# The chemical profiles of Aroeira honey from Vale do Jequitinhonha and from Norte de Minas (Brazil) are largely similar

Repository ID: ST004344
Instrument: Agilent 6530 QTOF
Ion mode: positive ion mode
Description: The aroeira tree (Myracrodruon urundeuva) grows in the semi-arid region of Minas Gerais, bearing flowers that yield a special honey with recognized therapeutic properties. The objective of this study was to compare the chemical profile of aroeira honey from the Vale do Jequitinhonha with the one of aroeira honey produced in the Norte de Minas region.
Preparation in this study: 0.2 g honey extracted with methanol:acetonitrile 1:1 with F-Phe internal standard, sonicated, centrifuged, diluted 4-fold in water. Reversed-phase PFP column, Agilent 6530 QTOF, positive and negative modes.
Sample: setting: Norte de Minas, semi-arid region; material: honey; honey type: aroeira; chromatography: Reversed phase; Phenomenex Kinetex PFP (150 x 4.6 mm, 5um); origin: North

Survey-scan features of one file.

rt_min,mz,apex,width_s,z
1.18,252.829,2.2e3,2,-
1.18,129.934,1.2e3,2,-
1.19,203.053,3.2e3,54,-
1.19,263.238,1.1e3,8,-
1.20,101.060,1.1e3,8,-
1.21,127.039,2.6e3,8,-
1.21,273.186,1.5e3,3,-
1.24,279.160,3.3e3,28,-
1.24,110.071,1.7e3,11,-
1.24,393.300,1.4e3,7,-
1.26,129.055,1.6e3,7,-
1.27,141.003,1.2e3,7,-
1.27,133.065,1.1e3,10,-
1.27,115.039,1.1e3,5,-
1.29,331.319,1.2e3,17,-
1.30,381.145,3.3e3,54,1
1.30,109.944,2.7e3,3,-
1.30,126.966,1.2e3,11,-
1.30,223.097,1.1e3,5,-
1.31,122.096,4.0e3,3,-
1.31,235.168,1.1e3,5,-
1.32,111.044,1.9e3,12,-
1.32,105.034,1.9e3,4,-
1.32,135.080,1.5e3,22,-
1.32,113.059,1.4e3,5,-
1.32,255.269,1.3e3,7,-
1.32,213.187,1.2e3,8,-
1.32,121.100,1.1e3,16,-
1.33,297.242,1.8e3,4,-
1.33,109.101,1.4e3,15,-
1.33,221.120,1.2e3,4,-
1.34,127.073,1.2e3,4,-
1.34,943.992,1.0e3,8,-
1.35,273.185,1.9e3,23,-
1.35,161.060,3.8e3,21,-
1.35,179.070,2.4e3,15,-
1.35,371.315,1.7e3,32,-
1.37,315.160,1.1e3,10,-
1.38,419.316,2.0e3,17,-
1.38,441.805,1.2e3,13,-
1.38,129.101,1.0e3,11,-
1.39,271.206,1.2e3,21,-
1.40,115.931,1.2e3,3,-
1.42,118.086,2.7e3,53,-
1.42,152.978,1.1e3,4,-
1.44,250.087,1.8e3,17,-
1.45,106.972,1.3e3,14,-
1.46,104.009,1.9e3,5,-
1.46,120.908,1.1e3,3,-
1.48,125.927,1.6e3,4,-
1.48,113.059,1.0e3,9,-
1.49,122.097,3.8e3,2,-
1.49,109.944,2.3e3,2,-
1.49,133.064,1.8e3,5,-
1.49,273.221,1.1e3,16,-
1.49,124.040,1.0e3,4,-
1.50,167.034,2.5e3,43,-
1.50,924.015,1.6e3,16,-
1.50,297.242,1.0e3,8,-
1.51,151.030,1.5e3,4,-
1.51,315.156,1.4e3,17,-
1.51,161.099,9.8e2,5,-
1.51,109.102,1.4e3,6,-
1.51,107.086,1.3e3,3,-
1.51,295.264,1.1e3,7,-
1.55,382.148,1.6e3,17,-
1.57,295.261,9.9e2,5,-
1.57,331.321,1.4e3,15,-
1.58,141.003,1.1e3,22,-
1.59,140.957,1.9e3,13,-
1.59,168.885,1.1e3,4,-
1.61,241.944,2.3e3,46,-
1.64,240.942,2.5e3,36,-
1.66,234.149,1.3e3,25,-
1.67,110.071,1.8e3,17,-
1.67,244.942,1.9e3,63,-
1.67,441.801,1.1e3,39,-
1.72,198.931,1.2e3,22,-
1.75,232.133,2.8e3,37,-
1.76,441.297,1.1e3,20,-
1.77,109.945,2.7e3,3,-
1.77,122.968,2.0e3,20,-
1.78,125.928,1.1e3,5,-
1.78,113.059,1.1e3,4,-
1.78,392.290,1.0e3,6,-
1.79,297.242,1.3e3,10,-
1.79,371.319,1.2e3,5,-
1.79,135.081,1.0e3,8,-
1.80,273.221,1.1e3,16,-
1.80,198.929,1.1e3,5,-
1.80,250.086,1.1e3,4,-
1.81,213.185,9.8e2,9,-
1.84,198.932,9.9e2,6,-
1.84,117.936,1.0e3,6,-
1.86,140.956,2.2e3,19,-
1.88,133.064,1.1e3,9,-
1.89,392.288,1.7e3,11,-
1.90,109.101,1.5e3,4,-
1.91,371.317,1.6e3,6,-
1.91,263.238,1.0e3,6,-
